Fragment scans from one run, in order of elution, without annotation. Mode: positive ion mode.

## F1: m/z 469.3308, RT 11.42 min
{"msms": [[467.378,999],[172.114,882],[329.174,527],[467.529,472],[265.958,435],[212.106,417],[268.020,392],[207.103,343],[435.386,331],[283.177,325],[357.844,325],[286.034,306],[427.297,306],[466.364,300],[226.955,294],[326.195,294],[426.999,294],[466.836,282],[333.007,276],[207.937,270],[423.385,270],[116.051,263],[286.060,263],[317.195,263],[365.178,257],[391.355,257],[461.000,257],[197.972,251]]}

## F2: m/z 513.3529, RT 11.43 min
{"msms": [[235.094,999],[469.361,297],[470.372,202],[511.605,194],[469.327,137],[236.105,128],[377.186,128],[510.842,126],[511.296,124],[471.110,123],[158.963,117],[510.581,117],[189.157,85],[193.118,85],[322.654,85],[153.066,80],[183.083,80],[243.960,79],[238.113,77],[511.559,77],[185.132,74],[175.015,72],[431.360,69],[474.092,69],[283.317,67],[251.049,66],[427.197,66],[471.426,66]]}

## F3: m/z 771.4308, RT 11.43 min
{"msms": [[226.950,999],[498.898,884],[362.925,758],[430.906,650],[769.704,644],[771.438,632],[448.215,614],[566.883,566],[634.878,505],[202.127,469],[404.194,445],[107.965,391],[515.384,385],[223.795,367],[375.221,361],[216.185,349],[567.922,343],[639.474,337],[183.185,313],[246.115,307],[289.242,301],[257.090,295],[398.309,295],[244.137,289],[336.265,289],[401.926,289],[295.173,283],[445.259,277]]}

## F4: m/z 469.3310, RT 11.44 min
{"msms": [[265.964,999],[172.117,965],[226.948,670],[467.375,596],[116.056,505],[466.530,477],[467.262,409],[189.021,392],[466.817,358],[405.148,346],[135.118,335],[268.028,335],[353.181,335],[466.331,335],[423.443,329],[188.103,318],[329.177,312],[337.142,301],[394.214,301],[367.221,295],[390.207,290],[357.889,278],[90.974,267],[398.266,267],[264.927,261],[108.079,255],[122.100,244],[432.762,244]]}

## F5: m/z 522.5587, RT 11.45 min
{"msms": [[270.323,999],[519.560,685],[520.576,653],[520.369,535],[131.090,398],[247.078,392],[303.001,385],[518.323,385],[254.287,359],[478.537,353],[108.114,346],[479.353,346],[447.492,340],[285.099,333],[93.945,326],[340.357,326],[202.027,320],[325.211,313],[331.191,313],[368.651,313],[431.352,313],[298.309,307],[417.345,307],[435.415,307],[416.288,300],[239.127,294],[283.318,294],[336.170,294]]}

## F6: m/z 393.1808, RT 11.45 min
{"msms": [[172.117,999],[391.120,921],[189.086,901],[306.272,901],[266.181,862],[254.977,823],[261.174,823],[326.264,823],[373.234,823],[226.959,784],[351.150,725],[212.231,705],[261.151,705],[189.182,686],[195.122,686],[256.963,686],[391.211,588]]}

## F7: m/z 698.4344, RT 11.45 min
{"msms": [[430.915,999],[226.954,654],[566.891,623],[696.486,537],[311.305,358],[609.425,331],[528.378,323],[290.937,300],[529.255,287],[314.304,278],[678.096,273],[255.066,260],[695.497,260],[498.898,255],[313.289,246],[158.964,233],[263.174,233],[414.273,233],[398.294,228],[193.093,224],[355.188,224],[429.293,224],[155.037,219],[216.142,219],[323.201,219],[455.362,219],[551.411,219],[90.974,215]]}

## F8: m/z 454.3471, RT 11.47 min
{"msms": [[256.265,999],[452.519,440],[257.269,176],[258.270,55],[414.269,55],[163.149,46],[451.356,45],[417.312,44],[452.800,41]]}

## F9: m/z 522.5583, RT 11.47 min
{"msms": [[270.315,999],[520.553,910],[520.566,677],[226.951,596],[519.360,596],[282.322,572],[520.300,475],[391.293,467],[216.927,451],[485.790,451],[379.339,443],[177.124,419],[394.282,411],[520.627,403],[193.162,395],[395.258,395],[519.554,387],[455.269,379],[168.091,371],[122.093,363],[297.197,354],[320.856,354],[481.340,354],[240.280,346],[518.523,346],[295.943,338],[300.972,338],[310.310,338]]}

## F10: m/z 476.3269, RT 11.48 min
{"msms": [[473.108,999],[172.114,679],[473.348,656],[459.281,507],[168.001,440],[174.113,417],[293.232,417],[474.310,417],[473.302,380],[342.212,373],[421.366,373],[474.499,373],[438.456,365],[440.403,350],[141.132,343],[150.137,343],[243.936,336],[473.663,336],[228.962,328],[473.498,328],[424.849,313],[474.265,313],[213.166,306],[428.869,306],[127.150,298],[249.146,298],[275.163,298],[396.846,298]]}

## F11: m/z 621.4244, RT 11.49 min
{"msms": [[519.366,999],[520.370,386],[603.454,143],[521.370,133],[235.131,124],[619.426,117],[322.147,114],[604.453,96],[226.955,95],[207.102,87],[282.316,86],[108.080,83],[335.148,82],[491.333,68],[619.497,68],[178.070,65],[293.211,63],[618.513,60],[469.357,58],[135.084,54],[212.071,54],[449.328,54],[391.208,49],[150.129,49],[317.208,48],[603.406,48],[616.747,48],[188.151,47]]}

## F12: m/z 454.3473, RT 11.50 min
{"msms": [[256.264,999],[452.517,480],[257.268,381],[216.155,103],[144.137,89],[95.086,65],[227.129,65],[452.229,65],[164.150,63],[213.244,61],[231.089,61],[226.248,59],[239.155,56],[163.151,55],[210.109,54],[184.896,51],[218.152,50],[385.163,49],[415.330,49],[107.090,48],[258.268,48],[329.177,46],[371.172,46],[386.153,46],[130.117,44],[411.338,44],[226.952,43],[76.002,42]]}

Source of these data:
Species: Cyanobacteria
Mass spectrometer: maXis
Preparation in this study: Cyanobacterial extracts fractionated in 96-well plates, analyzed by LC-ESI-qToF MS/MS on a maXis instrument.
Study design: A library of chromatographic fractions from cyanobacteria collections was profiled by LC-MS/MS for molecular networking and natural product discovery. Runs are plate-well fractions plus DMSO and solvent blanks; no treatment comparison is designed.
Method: LC-ESI-qToF MS/MS, maXis
Title: Cyanobacteria
Repository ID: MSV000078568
